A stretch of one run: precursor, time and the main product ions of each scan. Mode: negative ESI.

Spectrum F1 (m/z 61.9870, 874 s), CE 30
61.9870; 999

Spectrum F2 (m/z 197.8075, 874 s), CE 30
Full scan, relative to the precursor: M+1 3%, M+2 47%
197.8076; 999 | 162.8384; 852 | 160.8414; 311 | 61.9871; 61

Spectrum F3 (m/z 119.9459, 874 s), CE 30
61.9871; 999

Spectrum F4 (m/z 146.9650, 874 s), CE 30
61.9871; 999

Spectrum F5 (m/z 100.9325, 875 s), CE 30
100.9324; 999 | 73.0280; 8 | 63.0790; 7

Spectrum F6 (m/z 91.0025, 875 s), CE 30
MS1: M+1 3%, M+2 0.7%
83.3754; 999 | 74.5059; 839 | 73.4489; 799

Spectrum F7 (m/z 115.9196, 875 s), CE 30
115.9195; 999 | 51.5012; 91 | 54.0681; 90 | 74.6593; 81

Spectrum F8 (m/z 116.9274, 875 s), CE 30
116.9274; 999 | 99.9247; 157 | 73.0283; 10

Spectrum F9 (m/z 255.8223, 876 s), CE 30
219.8452; 999 | 255.8221; 43

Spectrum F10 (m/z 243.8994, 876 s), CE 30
61.9871; 999 | 197.9060; 416 | 243.8996; 379

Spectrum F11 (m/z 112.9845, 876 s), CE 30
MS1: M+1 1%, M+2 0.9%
68.9945; 999 | 79.9171; 575 | 74.1499; 543 | 85.4575; 541 | 89.3146; 479

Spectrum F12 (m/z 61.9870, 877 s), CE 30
61.9870; 999

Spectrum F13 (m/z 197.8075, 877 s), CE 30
197.8075; 999 | 162.8383; 824 | 160.8414; 308 | 61.9870; 60

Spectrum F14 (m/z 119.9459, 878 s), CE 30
61.9871; 999

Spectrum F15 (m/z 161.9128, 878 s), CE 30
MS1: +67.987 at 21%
115.9196; 999 | 161.9130; 291

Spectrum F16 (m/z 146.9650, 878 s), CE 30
61.9871; 999

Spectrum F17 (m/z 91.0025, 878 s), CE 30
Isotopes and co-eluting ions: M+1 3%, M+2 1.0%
62.4274; 999 | 78.2416; 960 | 54.9992; 937 | 54.9964; 880 | 76.1575; 866 | 83.8574; 827 | 63.5514; 804

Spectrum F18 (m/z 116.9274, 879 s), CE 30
116.9275; 999 | 99.9247; 155 | 73.0286; 7

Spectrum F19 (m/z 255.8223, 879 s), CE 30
219.8453; 999 | 255.8231; 48

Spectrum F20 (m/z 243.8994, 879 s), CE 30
61.9871; 999 | 197.9060; 474 | 243.8997; 433

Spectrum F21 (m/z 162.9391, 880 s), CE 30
61.9871; 999 | 116.9196; 155

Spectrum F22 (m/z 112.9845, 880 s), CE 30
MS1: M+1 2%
68.9944; 999 | 109.5852; 670 | 104.7232; 636 | 70.6553; 615 | 99.3980; 554

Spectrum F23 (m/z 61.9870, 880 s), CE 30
61.9870; 999

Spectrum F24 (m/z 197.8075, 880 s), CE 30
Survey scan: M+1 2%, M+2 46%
197.8075; 999 | 162.8383; 807 | 160.8414; 319 | 61.9870; 62

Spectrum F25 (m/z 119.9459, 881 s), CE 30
61.9871; 999

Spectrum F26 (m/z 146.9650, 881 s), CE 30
61.9871; 999

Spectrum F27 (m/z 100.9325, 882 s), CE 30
100.9324; 999 | 90.9406; 7 | 85.0995; 7

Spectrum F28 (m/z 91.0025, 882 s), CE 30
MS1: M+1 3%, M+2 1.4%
76.2024; 999 | 88.1362; 964

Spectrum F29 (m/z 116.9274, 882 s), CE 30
116.9275; 999 | 99.9246; 159 | 73.0281; 17

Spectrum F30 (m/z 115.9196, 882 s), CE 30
115.9194; 999 | 99.9248; 127 | 66.9841; 86 | 87.0502; 77

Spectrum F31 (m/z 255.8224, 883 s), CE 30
219.8453; 999 | 255.8220; 43

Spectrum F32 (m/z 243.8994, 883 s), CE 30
61.9871; 999 | 197.9060; 425 | 243.8998; 394

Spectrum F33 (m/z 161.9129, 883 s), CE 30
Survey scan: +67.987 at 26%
115.9196; 999 | 161.9129; 309

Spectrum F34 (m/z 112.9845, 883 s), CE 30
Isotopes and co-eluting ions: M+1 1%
68.9945; 999 | 54.6536; 863 | 107.7128; 761 | 109.9412; 759 | 75.1582; 733

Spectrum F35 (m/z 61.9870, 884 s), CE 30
61.9870; 999

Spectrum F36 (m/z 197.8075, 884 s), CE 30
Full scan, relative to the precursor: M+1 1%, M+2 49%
197.8076; 999 | 162.8384; 762 | 160.8414; 283 | 61.9871; 61

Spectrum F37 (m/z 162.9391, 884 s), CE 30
61.9870; 999 | 116.9200; 138

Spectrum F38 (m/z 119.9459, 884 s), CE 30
61.9871; 999

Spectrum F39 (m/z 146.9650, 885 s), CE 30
61.9870; 999

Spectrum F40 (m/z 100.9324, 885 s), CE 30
100.9324; 999 | 73.0278; 12 | 54.0094; 6

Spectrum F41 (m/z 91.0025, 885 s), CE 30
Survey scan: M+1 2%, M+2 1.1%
79.2368; 999 | 65.8619; 990 | 66.6892; 969

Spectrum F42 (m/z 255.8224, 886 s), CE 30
219.8452; 999

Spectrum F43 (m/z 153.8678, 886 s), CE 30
153.8678; 999 | 58.0926; 21 | 87.4153; 16 | 61.3278; 16 | 118.3555; 15

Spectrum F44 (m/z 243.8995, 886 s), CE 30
61.9871; 999 | 243.8996; 433 | 197.9059; 400

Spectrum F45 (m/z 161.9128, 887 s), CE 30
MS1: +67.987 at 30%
115.9196; 999 | 161.9128; 311

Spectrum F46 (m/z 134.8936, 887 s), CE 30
134.8937; 999 | 134.8644; 259

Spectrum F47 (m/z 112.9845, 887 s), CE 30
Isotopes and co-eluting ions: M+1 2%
68.9944; 999 | 50.9558; 922 | 72.0115; 874 | 106.9859; 833 | 60.0143; 819 | 59.9092; 802 | 76.9611; 797 | 64.9644; 791 | 78.0870; 701 | 69.9544; 699

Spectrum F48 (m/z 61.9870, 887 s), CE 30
61.9871; 999

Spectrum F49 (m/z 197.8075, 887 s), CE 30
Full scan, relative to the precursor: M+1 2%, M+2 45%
197.8076; 999 | 162.8384; 943 | 160.8414; 369 | 61.9871; 66

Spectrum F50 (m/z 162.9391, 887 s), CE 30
61.9870; 999 | 116.9195; 168

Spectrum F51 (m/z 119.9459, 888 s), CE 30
61.9871; 999

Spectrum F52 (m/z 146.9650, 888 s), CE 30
61.9871; 999

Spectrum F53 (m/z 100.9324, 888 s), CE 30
100.9324; 999 | 73.0281; 9

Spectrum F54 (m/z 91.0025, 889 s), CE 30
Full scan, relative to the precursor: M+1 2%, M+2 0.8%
76.3656; 999 | 50.1624; 962 | 77.2825; 950 | 66.6716; 910 | 55.0872; 870

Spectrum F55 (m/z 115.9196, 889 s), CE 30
115.9197; 999 | 99.9249; 137 | 87.1552; 92 | 55.2752; 85 | 63.7226; 80

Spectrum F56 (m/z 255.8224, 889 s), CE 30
219.8453; 999 | 255.8225; 45

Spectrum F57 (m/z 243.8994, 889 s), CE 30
61.9871; 999 | 197.9061; 369 | 243.8997; 347

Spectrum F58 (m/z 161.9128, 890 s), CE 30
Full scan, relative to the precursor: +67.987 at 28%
115.9196; 999 | 161.9130; 291

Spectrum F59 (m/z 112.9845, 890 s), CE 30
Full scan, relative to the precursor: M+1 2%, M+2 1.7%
68.9946; 999 | 56.1592; 504 | 83.0072; 501 | 84.9262; 484 | 62.5349; 440

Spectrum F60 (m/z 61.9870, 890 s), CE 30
61.9870; 999

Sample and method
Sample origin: Arabidopsis thaliana
MS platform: Thermo Q Exactive HF hybrid Orbitrap
This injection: method: HILIC amide, negative mode; material: plant tissue
Project: Arabidopsis Nit1 knockout metabolomics
